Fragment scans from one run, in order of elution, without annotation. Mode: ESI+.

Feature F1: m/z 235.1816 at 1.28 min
86.0957 : 112 / 217.2038 : 50 / 235.1794 : 1000

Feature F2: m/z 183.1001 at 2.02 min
97.9726 : 262 / 113.9619 : 144 / 131.9727 : 101 / 159.9689 : 383 / 163.2076 : 25 / 183.0991 : 1000

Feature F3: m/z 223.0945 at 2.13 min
163.0685 : 123 / 164.0446 : 115 / 182.9804 : 118 / 223.0964 : 1000

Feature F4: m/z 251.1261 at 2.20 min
143.0694 : 113 / 149.0300 : 115 / 164.0477 : 144 / 183.0707 : 115 / 188.1485 : 134 / 197.1125 : 165
199.1227 : 167 / 208.1189 : 125 / 217.1097 : 108 / 227.0235 : 108 / 229.0000 : 235 / 235.1666 : 129
247.0865 : 104 / 251.1279 : 1000

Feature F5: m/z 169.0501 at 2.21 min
93.0323 : 171 / 107.0910 : 177 / 169.0511 : 1000

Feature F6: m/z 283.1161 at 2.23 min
129.0520 : 58 / 163.0689 : 93 / 190.1172 : 53 / 205.1170 : 43 / 211.1133 : 49 / 221.0715 : 46
236.0950 : 46 / 247.1250 : 46 / 252.1264 : 45 / 265.1476 : 106 / 265.1789 : 46 / 268.1664 : 48
281.1456 : 59 / 283.1153 : 1000

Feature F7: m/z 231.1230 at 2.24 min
97.0635 : 241 / 149.0555 : 190 / 153.0167 : 149 / 167.1066 : 163 / 169.0852 : 136 / 171.0312 : 203
172.0403 : 142 / 175.0988 : 197 / 178.0613 : 217 / 186.0306 : 258 / 197.1201 : 149 / 205.0878 : 132
214.1196 : 217 / 231.1226 : 1000

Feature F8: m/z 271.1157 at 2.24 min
142.0818 : 65 / 159.0803 : 88 / 175.0224 : 48 / 187.0950 : 66 / 194.0675 : 56 / 195.1035 : 60
224.0783 : 49 / 225.1083 : 105 / 249.0784 : 53 / 253.1310 : 64 / 254.1233 : 36 / 262.1163 : 47
269.1570 : 65 / 271.1148 : 1000

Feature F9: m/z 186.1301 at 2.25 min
79.0225 : 191 / 91.0547 : 138 / 106.0742 : 126 / 123.0799 : 260 / 125.0931 : 136 / 128.0948 : 136
135.0785 : 105 / 144.0714 : 132 / 163.1134 : 1000 / 164.1159 : 241 / 169.0856 : 432 / 181.1255 : 629
181.9530 : 193 / 186.1336 : 688

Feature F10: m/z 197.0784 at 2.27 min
79.0561 : 199 / 99.0473 : 119 / 121.1062 : 149 / 137.1035 : 162 / 140.0450 : 134 / 167.0698 : 85
197.0790 : 1000

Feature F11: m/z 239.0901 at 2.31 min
117.0889 : 62 / 161.0649 : 72 / 178.0534 : 75 / 181.0571 : 82 / 185.9712 : 32 / 193.0896 : 82
195.1322 : 65 / 199.0928 : 69 / 203.1218 : 41 / 221.1594 : 17 / 222.1697 : 107 / 239.0890 : 1000

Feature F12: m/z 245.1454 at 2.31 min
124.0854 : 273 / 125.1001 : 428 / 139.0778 : 262 / 153.0229 : 235 / 155.1051 : 299 / 178.9437 : 337
189.1179 : 267 / 211.1351 : 1000 / 227.1301 : 476 / 227.1780 : 230 / 229.1610 : 91

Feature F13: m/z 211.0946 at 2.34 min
109.1010 : 107 / 123.0410 : 150 / 140.0500 : 131 / 152.0020 : 107 / 165.0892 : 105 / 167.0426 : 39
168.0695 : 79 / 169.1594 : 107 / 193.1507 : 75 / 211.0971 : 1000

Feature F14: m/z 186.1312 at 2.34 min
85.0477 : 42 / 85.0631 : 41 / 95.0166 : 47 / 108.0902 : 45 / 139.1127 : 41 / 145.1087 : 89
152.0298 : 48 / 163.1154 : 1000 / 164.1189 : 135 / 165.1159 : 43 / 169.0503 : 47 / 181.1269 : 201
186.1320 : 831

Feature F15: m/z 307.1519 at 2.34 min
117.0972 : 60 / 127.0770 : 67 / 137.0122 : 41 / 137.0951 : 50 / 161.0625 : 77 / 173.1011 : 40
197.0652 : 61 / 205.1160 : 47 / 213.1378 : 61 / 239.1189 : 56 / 250.0929 : 43 / 250.1238 : 44
288.1529 : 49 / 307.1526 : 1000

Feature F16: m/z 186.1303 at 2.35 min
83.0868 : 48 / 85.0645 : 41 / 108.0874 : 38 / 127.0949 : 116 / 145.1041 : 70 / 163.1148 : 899
164.1205 : 98 / 167.1023 : 83 / 181.1264 : 354 / 186.1307 : 1000

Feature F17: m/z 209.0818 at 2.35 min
106.0408 : 50 / 117.0920 : 48 / 131.0650 : 87 / 135.1146 : 60 / 150.0655 : 97 / 153.1277 : 66
163.1109 : 125 / 164.0748 : 76 / 177.0575 : 72 / 181.0889 : 70 / 191.0701 : 123 / 191.1062 : 81
193.0524 : 79 / 209.0840 : 1000

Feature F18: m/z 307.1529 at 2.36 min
101.0614 : 64 / 159.0834 : 94 / 171.0198 : 236 / 179.0656 : 84 / 179.1412 : 78 / 181.0885 : 94
190.0964 : 58 / 192.1354 : 148 / 226.0130 : 81 / 253.1339 : 81 / 273.1579 : 67 / 290.2155 : 251
291.2134 : 66 / 307.1540 : 1000

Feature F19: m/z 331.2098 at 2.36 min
171.1118 : 195 / 195.1143 : 219 / 226.0982 : 204 / 251.1575 : 184 / 277.1766 : 201 / 279.1347 : 184
296.1676 : 251 / 297.1685 : 189 / 297.1851 : 201 / 313.1610 : 239 / 314.1533 : 178 / 329.1535 : 373
329.1985 : 382 / 331.2096 : 1000

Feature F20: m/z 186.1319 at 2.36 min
127.0955 : 71 / 145.1033 : 105 / 146.1054 : 43 / 163.1157 : 1000 / 164.1149 : 73 / 167.1071 : 68
181.1257 : 334 / 182.1289 : 64 / 186.1320 : 751

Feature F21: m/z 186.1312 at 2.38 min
95.0836 : 40 / 127.0957 : 75 / 139.1130 : 51 / 145.1069 : 99 / 163.1159 : 1000 / 164.1156 : 49
181.1254 : 380 / 182.1305 : 75 / 186.1304 : 676

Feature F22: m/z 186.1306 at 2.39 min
99.0629 : 75 / 127.0961 : 86 / 145.1031 : 92 / 163.1142 : 1000 / 164.1157 : 89 / 181.1258 : 210
182.1305 : 48 / 186.1311 : 680

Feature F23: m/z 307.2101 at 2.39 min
123.0840 : 659 / 153.0007 : 637 / 169.0903 : 648 / 171.0083 : 591 / 185.1293 : 568 / 190.0910 : 773
191.0294 : 534 / 224.1193 : 637 / 229.1200 : 568 / 263.1392 : 1000 / 267.1121 : 671 / 289.1705 : 580
290.2164 : 750 / 305.1416 : 659

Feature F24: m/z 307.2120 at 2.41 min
105.0705 : 114 / 121.0646 : 104 / 137.0109 : 177 / 171.0151 : 181 / 181.0866 : 119 / 213.1287 : 117
239.1081 : 139 / 240.1186 : 115 / 241.1064 : 100 / 272.1403 : 99 / 273.1871 : 146 / 289.1899 : 110
290.2063 : 107 / 307.2135 : 1000

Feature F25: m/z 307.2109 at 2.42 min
93.0705 : 227 / 121.0118 : 274 / 153.0050 : 163 / 165.0961 : 176 / 167.0867 : 150 / 171.0157 : 651
183.1007 : 124 / 193.1150 : 116 / 219.0994 : 165 / 223.1185 : 287 / 240.1120 : 147 / 261.0934 : 222
305.1444 : 178 / 307.2103 : 1000

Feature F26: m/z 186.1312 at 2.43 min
127.0945 : 164 / 144.1025 : 46 / 145.1055 : 214 / 163.1143 : 1000 / 164.1178 : 112 / 181.1238 : 351
182.1290 : 47 / 186.1311 : 715

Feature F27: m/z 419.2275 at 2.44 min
99.0412 : 269 / 111.0755 : 194 / 121.1083 : 206 / 131.0513 : 194 / 167.0731 : 440 / 175.0916 : 229
189.1111 : 263 / 213.1107 : 817 / 227.1276 : 923 / 245.1379 : 932 / 383.1953 : 280 / 384.2429 : 231
401.2199 : 1000 / 402.2320 : 237

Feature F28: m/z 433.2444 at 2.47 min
124.0434 : 53 / 144.1141 : 53 / 171.1038 : 93 / 189.1125 : 271 / 191.1082 : 57 / 227.1291 : 930
228.1316 : 208 / 245.1384 : 1000 / 246.1395 : 258 / 397.2263 : 242 / 398.2246 : 75 / 415.2326 : 682
416.2373 : 100 / 417.2333 : 101

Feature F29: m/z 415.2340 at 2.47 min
98.1067 : 240 / 99.0454 : 168 / 167.0756 : 235 / 171.1073 : 229 / 181.0493 : 132 / 189.1087 : 186
209.1162 : 168 / 227.1279 : 294 / 255.1680 : 200 / 305.2065 : 146 / 310.2967 : 150 / 397.2225 : 282
413.2206 : 235 / 415.2353 : 1000

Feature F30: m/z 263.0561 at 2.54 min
107.0883 : 47 / 164.1069 : 49 / 187.1464 : 45 / 207.0323 : 90 / 209.0722 : 54 / 223.0606 : 235
224.0690 : 48 / 225.0387 : 51 / 226.0413 : 93 / 246.1614 : 48 / 247.1509 : 61 / 261.1015 : 50
261.1840 : 44 / 263.0546 : 1000

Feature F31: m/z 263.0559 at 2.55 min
100.0831 : 196 / 105.0694 : 132 / 173.0056 : 61 / 177.0928 : 111 / 203.0785 : 164 / 209.0981 : 187
220.1358 : 126 / 224.0625 : 319 / 225.0414 : 99 / 225.2809 : 41 / 225.8436 : 41 / 241.0897 : 105
246.1474 : 152 / 263.0572 : 1000

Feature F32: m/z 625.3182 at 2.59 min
211.0966 : 83 / 267.9424 : 73 / 269.0024 : 75 / 269.9371 : 84 / 274.9333 : 108 / 311.9454 : 100
437.2240 : 236 / 438.2154 : 94 / 456.9976 : 63 / 465.2453 : 67 / 539.9937 : 110 / 622.0306 : 1000
623.0323 : 630 / 625.3162 : 857

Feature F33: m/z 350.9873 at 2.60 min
98.9825 : 47 / 125.0662 : 47 / 125.0999 : 47 / 151.0801 : 70 / 196.9801 : 44 / 244.1732 : 41
272.9796 : 140 / 307.1693 : 44 / 308.2220 : 44 / 335.1772 : 55 / 348.9875 : 396 / 349.1968 : 49
349.2373 : 65 / 350.9878 : 1000

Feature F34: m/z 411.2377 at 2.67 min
95.0863 : 404 / 107.0867 : 707 / 123.0772 : 545 / 133.0688 : 414 / 141.1306 : 636 / 145.1011 : 474
199.1338 : 455 / 239.1639 : 545 / 295.1664 : 747 / 335.1959 : 707 / 363.2156 : 455 / 393.2742 : 1000
393.3441 : 565 / 409.2238 : 586

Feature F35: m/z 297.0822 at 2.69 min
95.0852 : 207 / 135.0795 : 160 / 166.1662 : 155 / 248.9898 : 578 / 265.0154 : 394 / 267.0003 : 439
268.0086 : 237 / 279.1922 : 223 / 279.2269 : 286 / 281.0499 : 432 / 282.0488 : 207 / 283.0320 : 1000
284.0275 : 211 / 297.0818 : 721

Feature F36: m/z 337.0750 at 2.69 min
101.0699 : 76 / 151.1149 : 61 / 193.1191 : 96 / 221.0928 : 56 / 227.0393 : 54 / 228.0244 : 72
241.1125 : 73 / 254.1326 : 69 / 299.0644 : 106 / 300.0905 : 96 / 303.0577 : 58 / 318.2046 : 64
335.2251 : 151 / 337.0756 : 1000

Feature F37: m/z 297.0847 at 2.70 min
141.0554 : 362 / 153.1252 : 242 / 179.1066 : 280 / 251.1988 : 556 / 265.0179 : 575 / 267.0014 : 493
279.2308 : 266 / 281.0491 : 546 / 281.2017 : 382 / 282.0546 : 285 / 283.0337 : 1000 / 284.0316 : 382
295.1506 : 261 / 297.0848 : 551

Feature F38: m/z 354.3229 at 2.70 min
97.0481 : 169 / 121.1003 : 174 / 131.0951 : 177 / 139.1552 : 185 / 174.0908 : 177 / 217.1348 : 153
242.0756 : 172 / 245.0774 : 150 / 313.2951 : 448 / 314.3022 : 169 / 331.3035 : 1000 / 332.3051 : 493
335.2765 : 174 / 337.2318 : 166

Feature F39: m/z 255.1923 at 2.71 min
107.0867 : 142 / 116.0785 : 144 / 123.1123 : 203 / 136.1162 : 146 / 143.1033 : 148 / 167.0892 : 132
167.1416 : 139 / 171.1344 : 119 / 177.0934 : 137 / 179.1871 : 162 / 193.1185 : 126 / 219.2048 : 148
237.2265 : 231 / 255.1950 : 1000

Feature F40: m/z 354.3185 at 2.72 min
77.0062 : 207 / 145.0972 : 148 / 173.1275 : 215 / 175.1099 : 159 / 236.1984 : 170 / 245.2275 : 156
255.1901 : 179 / 266.1614 : 162 / 302.2635 : 162 / 313.2921 : 346 / 331.3098 : 905 / 332.3025 : 385
350.3166 : 159 / 354.3194 : 1000

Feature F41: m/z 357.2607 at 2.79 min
109.0984 : 77 / 128.0952 : 58 / 181.1951 : 68 / 189.1200 : 90 / 196.1457 : 72 / 227.1314 : 90
311.1883 : 106 / 314.3112 : 79 / 331.3222 : 82 / 332.2980 : 148 / 333.3062 : 95 / 338.3443 : 125
355.3224 : 360 / 357.2606 : 1000

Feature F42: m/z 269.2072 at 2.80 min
94.0774 : 198 / 135.1267 : 277 / 139.1115 : 169 / 185.1566 : 255 / 205.1926 : 183 / 209.0502 : 135
227.2032 : 157 / 252.1707 : 157 / 269.2108 : 1000

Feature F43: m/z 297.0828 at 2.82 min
81.0688 : 193 / 135.1189 : 202 / 170.1284 : 247 / 192.9775 : 232 / 195.1111 : 205 / 223.1678 : 170
266.9875 : 345 / 267.9949 : 283 / 277.2146 : 1000 / 278.2250 : 295 / 279.2314 : 411 / 280.2384 : 262
281.0526 : 509 / 297.0836 : 244

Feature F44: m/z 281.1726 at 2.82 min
83.0872 : 45 / 149.0282 : 124 / 155.1011 : 59 / 167.0348 : 36 / 203.1393 : 44 / 222.2298 : 38
223.1029 : 49 / 223.1496 : 34 / 239.2428 : 31 / 245.2264 : 52 / 264.2453 : 45 / 268.0683 : 32
279.2332 : 65 / 281.1755 : 1000

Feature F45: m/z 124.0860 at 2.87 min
123.0915 : 143 / 124.0366 : 107 / 124.0860 : 1000

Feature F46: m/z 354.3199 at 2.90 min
95.0192 : 50 / 113.0781 : 78 / 131.0876 : 80 / 147.0837 : 86 / 149.0977 : 53 / 162.1007 : 44
163.1225 : 55 / 195.2080 : 40 / 313.2908 : 229 / 314.2975 : 113 / 331.3009 : 1000 / 332.3051 : 265
333.3012 : 82 / 354.3174 : 552

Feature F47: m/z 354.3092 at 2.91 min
100.0623 : 64 / 101.0414 : 75 / 111.0584 : 55 / 117.0790 : 75 / 148.0815 : 59 / 161.1334 : 73
239.1706 : 58 / 313.2874 : 244 / 314.3018 : 74 / 331.3031 : 1000 / 332.3013 : 230 / 333.3017 : 68
337.2676 : 79 / 349.3133 : 149

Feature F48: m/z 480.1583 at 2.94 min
167.0569 : 166 / 223.0652 : 964 / 224.0621 : 163 / 225.0422 : 408 / 281.0475 : 139 / 285.0084 : 112
297.0824 : 605 / 298.0822 : 194 / 299.0636 : 1000 / 300.0635 : 257 / 301.0598 : 162 / 355.0698 : 124
371.1028 : 379 / 372.1047 : 151

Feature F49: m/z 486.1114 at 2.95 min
163.0750 : 124 / 193.1247 : 133 / 197.0800 : 101 / 213.1146 : 119 / 226.0703 : 120 / 227.1341 : 158
238.0793 : 110 / 268.9969 : 126 / 279.9766 : 106 / 308.2252 : 110 / 449.3534 : 110 / 469.1892 : 108
483.2988 : 227 / 486.1119 : 1000

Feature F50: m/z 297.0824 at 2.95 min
155.1075 : 402 / 156.1008 : 360 / 176.1603 : 378 / 234.2000 : 366 / 248.9883 : 250 / 250.9853 : 250
265.0148 : 244 / 267.0023 : 390 / 268.0028 : 384 / 279.2710 : 323 / 281.0441 : 543 / 281.2296 : 354
283.0331 : 1000 / 284.0310 : 311

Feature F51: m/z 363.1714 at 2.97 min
175.0191 : 90 / 233.0353 : 56 / 251.0444 : 1000 / 252.0482 : 83 / 303.1896 : 59 / 320.2210 : 45
344.2473 : 52 / 346.2407 : 122 / 347.3379 : 70

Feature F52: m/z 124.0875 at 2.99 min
123.1159 : 39 / 123.9640 : 45 / 124.0397 : 86 / 124.0875 : 1000

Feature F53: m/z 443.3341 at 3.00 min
89.0602 : 66 / 105.0165 : 75 / 114.0963 : 85 / 155.0724 : 54 / 185.0500 : 60 / 213.1134 : 60
393.2014 : 61 / 405.3185 : 58 / 407.2914 : 57 / 425.3369 : 56 / 425.3663 : 57 / 441.1960 : 54
441.3351 : 76 / 443.3379 : 1000

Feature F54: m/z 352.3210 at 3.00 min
97.1086 : 151 / 103.0590 : 130 / 113.0787 : 109 / 117.0673 : 109 / 123.1212 : 124 / 131.0880 : 131
145.0980 : 122 / 236.1301 : 103 / 266.9916 : 107 / 311.2878 : 122 / 313.2878 : 332 / 331.3027 : 1000
335.2968 : 354 / 349.3111 : 269

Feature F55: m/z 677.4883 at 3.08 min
93.0324 : 47 / 133.0895 : 55 / 181.0825 : 90 / 184.0713 : 71 / 228.0230 : 62 / 233.1374 : 49
337.0337 : 67 / 404.3318 : 51 / 501.3874 : 51 / 525.1777 : 65 / 526.1680 : 55 / 581.2491 : 58
674.5494 : 48 / 677.4807 : 1000

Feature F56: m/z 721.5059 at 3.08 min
79.0508 : 132 / 117.0950 : 155 / 133.0829 : 117 / 139.0775 : 95 / 194.1201 : 102 / 199.1561 : 97
235.1496 : 102 / 291.2177 : 114 / 305.1919 : 134 / 381.2310 : 114 / 391.2022 : 99 / 473.3516 : 94
719.4637 : 134 / 721.5072 : 1000

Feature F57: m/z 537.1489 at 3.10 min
223.0634 : 626 / 225.0432 : 391 / 267.0030 : 380 / 283.0273 : 173 / 285.0091 : 682 / 286.0097 : 112
299.0628 : 403 / 355.0687 : 590 / 356.0738 : 193 / 357.0767 : 236 / 371.0982 : 1000 / 372.1004 : 395
373.0981 : 294 / 523.4180 : 114

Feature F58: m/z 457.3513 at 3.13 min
171.0137 : 28 / 173.1279 : 33 / 175.1432 : 31 / 177.0868 : 26 / 207.1687 : 26 / 239.1869 : 25
255.1345 : 47 / 283.1870 : 36 / 367.2910 : 33 / 371.1731 : 28 / 423.3437 : 29 / 455.2816 : 42
455.4227 : 25 / 457.3487 : 1000

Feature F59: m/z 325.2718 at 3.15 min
98.1112 : 60 / 123.0783 : 197 / 175.9912 : 171 / 224.2059 : 80 / 295.0981 : 37 / 307.3068 : 120
325.2719 : 1000

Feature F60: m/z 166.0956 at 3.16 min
124.0886 : 527 / 148.0857 : 96 / 166.0956 : 1000

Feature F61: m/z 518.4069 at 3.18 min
137.0905 : 153 / 139.0823 : 170 / 161.1256 : 167 / 211.1088 : 178 / 227.1240 : 540 / 228.1251 : 271
245.1422 : 1000 / 275.2596 : 151 / 313.2727 : 729 / 451.4077 : 200 / 483.3637 : 723 / 484.3787 : 408
501.3680 : 175 / 516.3958 : 195

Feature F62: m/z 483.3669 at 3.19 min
97.0995 : 112 / 123.1170 : 77 / 137.1344 : 86 / 177.0826 : 68 / 189.1070 : 180 / 209.1161 : 72
217.1353 : 89 / 217.1591 : 128 / 239.2304 : 105 / 311.1277 : 73 / 329.2691 : 73 / 356.3160 : 70
481.3723 : 100 / 483.3631 : 1000

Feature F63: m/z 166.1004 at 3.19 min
124.0862 : 495 / 148.0871 : 250 / 166.0980 : 1000

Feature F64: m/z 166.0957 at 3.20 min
120.0854 : 36 / 123.0919 : 37 / 124.0880 : 144 / 125.0832 : 68 / 131.1038 : 54 / 166.0972 : 1000

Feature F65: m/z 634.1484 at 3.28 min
225.0606 : 137 / 226.0573 : 90 / 227.0471 : 72 / 268.9951 : 74 / 284.0687 : 66 / 357.0711 : 82
358.0630 : 129 / 372.0997 : 90 / 373.1066 : 138 / 374.0982 : 114 / 375.1065 : 88 / 631.4222 : 67
632.4522 : 76 / 634.1468 : 1000

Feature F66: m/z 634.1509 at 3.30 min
93.0521 : 69 / 223.0654 : 75 / 224.0669 : 101 / 270.9741 : 88 / 282.0594 : 85 / 287.0054 : 68
289.1498 : 72 / 357.0578 : 98 / 372.0972 : 124 / 373.1038 : 109 / 374.1033 : 174 / 425.3785 : 142
447.1092 : 77 / 634.1522 : 1000

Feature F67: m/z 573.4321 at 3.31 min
175.1289 : 13 / 201.1363 : 20 / 255.1565 : 10 / 293.2123 : 12 / 309.1718 : 9 / 343.2295 : 10
372.2251 : 12 / 415.2482 : 10 / 423.2386 : 10 / 503.3220 : 16 / 535.4133 : 10 / 570.4896 : 24
571.3288 : 13 / 573.4313 : 1000

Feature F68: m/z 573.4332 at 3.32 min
118.0882 : 17 / 169.0441 : 33 / 183.1037 : 22 / 185.1524 : 17 / 213.1148 : 15 / 242.1291 : 30
335.2025 : 22 / 351.0750 : 23 / 385.1835 : 21 / 390.3824 : 20 / 424.3432 : 19 / 447.2744 : 17
499.3431 : 16 / 573.4344 : 1000

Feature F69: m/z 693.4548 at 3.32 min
117.0852 : 45 / 157.1203 : 46 / 177.0851 : 39 / 211.0946 : 84 / 227.1265 : 124 / 233.1701 : 42
245.1110 : 43 / 298.1724 : 43 / 365.3473 : 38 / 483.3783 : 43 / 505.3419 : 79 / 577.3947 : 43
691.4308 : 143 / 693.4508 : 1000

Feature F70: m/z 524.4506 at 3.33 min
129.0593 : 156 / 133.0848 : 620 / 177.1100 : 221 / 221.1403 : 129 / 223.0705 : 176 / 283.1750 : 520
313.3101 : 173 / 450.3086 : 131 / 473.3657 : 162 / 487.1633 : 120 / 507.4233 : 1000 / 508.4297 : 472
522.6043 : 137 / 524.4456 : 925

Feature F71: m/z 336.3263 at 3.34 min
83.0846 : 197 / 123.1141 : 155 / 140.0818 : 211 / 161.1377 : 194 / 163.1421 : 120 / 177.0985 : 169
191.1794 : 109 / 198.1844 : 197 / 208.2092 : 123 / 238.2207 : 158 / 317.1199 : 92 / 319.3057 : 1000
320.3036 : 169 / 336.3255 : 803

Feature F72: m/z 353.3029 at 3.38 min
97.1036 : 102 / 99.0644 : 109 / 111.0785 : 122 / 113.0838 : 99 / 131.0879 : 181 / 169.1432 : 101
195.1700 : 144 / 205.0801 : 92 / 313.2959 : 169 / 331.3024 : 1000 / 332.3017 : 165 / 337.1698 : 93
351.2204 : 120 / 353.3022 : 871

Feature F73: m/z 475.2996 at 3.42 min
249.0673 : 227 / 250.0670 : 135 / 251.0489 : 1000 / 305.1267 : 172 / 307.1091 : 277 / 307.1350 : 164
308.1057 : 127 / 359.2331 : 118 / 363.1711 : 723 / 364.1776 : 284 / 419.2361 : 740 / 420.2533 : 146
473.3073 : 175 / 475.2959 : 297

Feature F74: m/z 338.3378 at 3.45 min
237.1099 : 52 / 247.1356 : 68 / 256.2613 : 581 / 257.2680 : 68 / 261.2169 : 47 / 296.1465 : 39
303.3112 : 30 / 319.1681 : 41 / 321.3225 : 38 / 336.1548 : 64 / 336.1967 : 49 / 338.3411 : 1000

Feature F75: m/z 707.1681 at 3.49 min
99.0810 : 101 / 117.0914 : 80 / 299.0642 : 151 / 301.0633 : 173 / 355.0621 : 84 / 356.0728 : 86
357.0717 : 170 / 371.1000 : 135 / 372.1050 : 101 / 373.1030 : 191 / 445.1194 : 107 / 447.1119 : 132
521.1618 : 97 / 707.1721 : 1000

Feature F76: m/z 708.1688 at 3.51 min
97.0652 : 75 / 103.0747 : 81 / 233.1773 : 79 / 286.0092 : 84 / 299.0775 : 162 / 355.0692 : 78
357.0669 : 107 / 358.0679 : 133 / 361.0287 : 98 / 372.1011 : 85 / 373.0980 : 221 / 374.0954 : 171
449.1170 : 102 / 708.1727 : 1000

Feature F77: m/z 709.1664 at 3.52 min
81.0329 : 67 / 102.0994 : 83 / 117.0962 : 63 / 118.1007 : 69 / 173.1234 : 63 / 175.1372 : 70
179.1307 : 62 / 181.0825 : 68 / 189.1124 : 84 / 419.2856 : 73 / 705.3777 : 64 / 707.1740 : 1000
707.4918 : 131 / 709.1697 : 625

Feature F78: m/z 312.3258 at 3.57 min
125.0541 : 88 / 197.0816 : 77 / 205.1080 : 75 / 226.0872 : 84 / 310.1831 : 75 / 310.2262 : 88
310.3245 : 125 / 312.3266 : 1000

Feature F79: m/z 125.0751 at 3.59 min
124.0382 : 40 / 124.0866 : 1000 / 125.0854 : 139

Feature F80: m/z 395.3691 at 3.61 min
91.0559 : 83 / 93.0687 : 75 / 108.0815 : 77 / 125.1384 : 96 / 158.1101 : 67 / 165.1167 : 74
173.1351 : 143 / 199.1509 : 129 / 242.1925 : 68 / 261.2565 : 70 / 339.1431 : 70 / 393.2985 : 92
393.3631 : 73 / 395.3667 : 1000

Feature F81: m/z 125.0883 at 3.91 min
124.0366 : 16 / 124.0867 : 1000 / 125.0860 : 266

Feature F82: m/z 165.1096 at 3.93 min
107.0633 : 42 / 107.9692 : 75 / 124.0880 : 242 / 165.1114 : 1000

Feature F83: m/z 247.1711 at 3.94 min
113.0546 : 107 / 124.0875 : 1000 / 125.0905 : 88 / 148.0831 : 87 / 165.1142 : 159 / 189.1105 : 60
206.1438 : 144

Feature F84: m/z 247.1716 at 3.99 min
124.0859 : 1000 / 125.0904 : 99 / 139.1248 : 42 / 206.1474 : 60

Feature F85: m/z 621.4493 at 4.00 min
167.0778 : 47 / 227.9284 : 52 / 228.9720 : 61 / 229.9299 : 52 / 247.9275 : 74 / 267.9424 : 59
269.9405 : 85 / 311.9430 : 52 / 413.9757 : 53 / 475.9882 : 61 / 540.0037 : 106 / 558.0164 : 63
619.4438 : 63 / 621.4483 : 1000

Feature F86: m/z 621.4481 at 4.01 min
211.0933 : 47 / 223.1031 : 47 / 245.9348 : 34 / 329.9535 : 47 / 353.0014 : 36 / 353.9614 : 50
362.9123 : 37 / 393.9706 : 47 / 413.9747 : 75 / 477.9717 : 38 / 478.0101 : 43 / 540.0020 : 75
619.4603 : 55 / 621.4492 : 1000

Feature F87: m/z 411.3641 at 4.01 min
107.0515 : 68 / 144.0840 : 97 / 173.1305 : 107 / 177.1616 : 86 / 187.1499 : 66 / 188.9032 : 19
267.1189 : 69 / 283.3262 : 45 / 306.8457 : 65 / 332.3004 : 74 / 337.9218 : 107 / 353.1108 : 45
393.1891 : 60 / 411.3643 : 1000

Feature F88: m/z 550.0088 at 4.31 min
115.9620 : 694 / 133.9676 : 836 / 229.9316 : 1000 / 256.9651 : 440 / 267.0217 : 582 / 308.0227 : 545
323.9001 : 418 / 336.8132 : 485 / 384.0388 : 433 / 406.9138 : 403 / 505.9962 : 440 / 510.9753 : 821
521.8831 : 507 / 539.5112 : 410

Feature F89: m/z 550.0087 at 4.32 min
95.0138 : 669 / 115.9627 : 723 / 133.9713 : 838 / 166.0295 : 459 / 175.9874 : 493 / 247.9335 : 1000
259.9261 : 473 / 281.8918 : 406 / 320.9130 : 480 / 321.9290 : 771 / 509.9843 : 466 / 526.9935 : 743
528.0137 : 608 / 548.0478 : 426

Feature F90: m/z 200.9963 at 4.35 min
107.0509 : 148 / 108.9563 : 150 / 115.9797 : 591 / 116.9713 : 110 / 133.9906 : 158 / 148.9827 : 155
159.9704 : 108 / 160.9763 : 283 / 176.0032 : 223 / 176.9592 : 238 / 176.9838 : 258 / 177.9793 : 1000
178.9728 : 276 / 194.9721 : 251

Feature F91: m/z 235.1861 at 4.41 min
86.0960 : 1000 / 116.9826 : 322 / 169.9471 : 475 / 172.9789 : 553 / 192.9483 : 350 / 194.9423 : 329
210.9708 : 406 / 213.0047 : 336 / 217.9837 : 308 / 229.9849 : 224 / 230.9509 : 147

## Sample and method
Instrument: maXis
Run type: blank
Dataset: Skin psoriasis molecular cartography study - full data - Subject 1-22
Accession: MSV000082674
